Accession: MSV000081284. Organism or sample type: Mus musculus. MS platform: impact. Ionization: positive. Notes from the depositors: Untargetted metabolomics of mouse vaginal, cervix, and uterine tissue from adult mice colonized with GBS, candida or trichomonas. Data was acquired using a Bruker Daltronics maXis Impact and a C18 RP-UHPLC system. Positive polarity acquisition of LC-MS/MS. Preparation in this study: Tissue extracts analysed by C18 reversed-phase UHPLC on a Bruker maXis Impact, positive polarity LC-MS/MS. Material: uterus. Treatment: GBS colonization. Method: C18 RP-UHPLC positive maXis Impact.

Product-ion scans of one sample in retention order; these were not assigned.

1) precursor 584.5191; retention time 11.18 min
mz	I
199.167	18
200.172	3
227.197	17
228.201	4
255.229	100
256.232	22
257.234	2
283.260	17
284.262	3
311.291	18
312.294	5
584.521	27

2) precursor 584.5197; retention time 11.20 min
mz	I
199.166	19
200.170	3
227.196	21
228.202	2
255.228	100
256.231	19
283.259	15
284.261	4
311.291	19
312.295	4
584.522	20

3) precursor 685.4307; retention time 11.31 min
mz	I
685.430	100

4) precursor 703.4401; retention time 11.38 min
mz	I
184.071	100
226.949	21
339.285	9
439.195	5
495.264	22
551.322	23
607.385	20
663.447	22
701.470	17
701.789	10
701.831	11

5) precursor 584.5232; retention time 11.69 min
mz	I
90.978	3
107.965	4
158.963	2
199.166	17
200.170	4
226.948	6
227.198	13
228.200	2
255.229	100
256.232	18
282.277	2
283.258	11
284.263	4
311.290	26
312.297	7
584.522	33

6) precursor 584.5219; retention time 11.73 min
mz	I
90.978	3
107.967	2
158.963	6
199.168	19
226.948	10
227.198	17
243.938	3
255.229	100
256.233	18
282.275	3
283.260	21
311.291	27
312.296	4
584.522	23

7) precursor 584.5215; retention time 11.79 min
mz	I
158.961	11
199.167	19
200.172	2
226.949	10
227.198	16
243.937	4
255.229	100
256.231	12
282.274	2
283.259	28
284.265	5
299.305	3
311.289	18
312.292	3
407.221	3
584.522	28

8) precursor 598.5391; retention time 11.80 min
mz	I
90.977	6
158.963	17
199.167	5
213.181	5
226.950	38
227.955	5
241.214	14
255.229	100
256.233	24
257.231	5
269.244	78
270.250	23
283.261	28
294.938	5
311.288	7
598.538	59

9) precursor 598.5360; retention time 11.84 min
mz	I
90.980	7
158.964	19
213.182	6
226.949	29
227.197	10
241.211	10
255.229	100
256.233	21
269.245	80
270.248	12
283.260	24
297.276	4
311.290	8
598.536	49

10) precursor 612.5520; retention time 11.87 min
mz	I
158.962	3
227.199	9
253.216	7
255.229	100
256.235	22
269.246	4
283.261	93
284.262	19
285.272	3
311.289	8
610.541	4
612.554	33

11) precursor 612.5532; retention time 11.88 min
mz	I
227.199	6
253.213	6
255.178	3
255.229	91
256.232	21
269.245	4
281.246	4
283.214	2
283.261	100
284.263	17
285.266	3
311.291	7
610.541	5
612.553	33

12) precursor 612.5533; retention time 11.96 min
mz	I
227.199	6
255.229	88
256.234	13
283.261	100
284.265	22
285.271	2
311.291	4
612.554	35

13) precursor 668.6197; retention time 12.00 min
mz	I
90.976	4
158.964	7
226.949	19
283.262	100
284.266	23
285.270	4
297.280	2
311.292	98
312.294	17
666.462	3
668.617	47

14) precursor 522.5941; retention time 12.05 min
mz	I
268.297	2
270.312	2
520.512	2
520.579	16
522.595	100

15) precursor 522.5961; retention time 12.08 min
mz	I
520.580	11
522.596	100
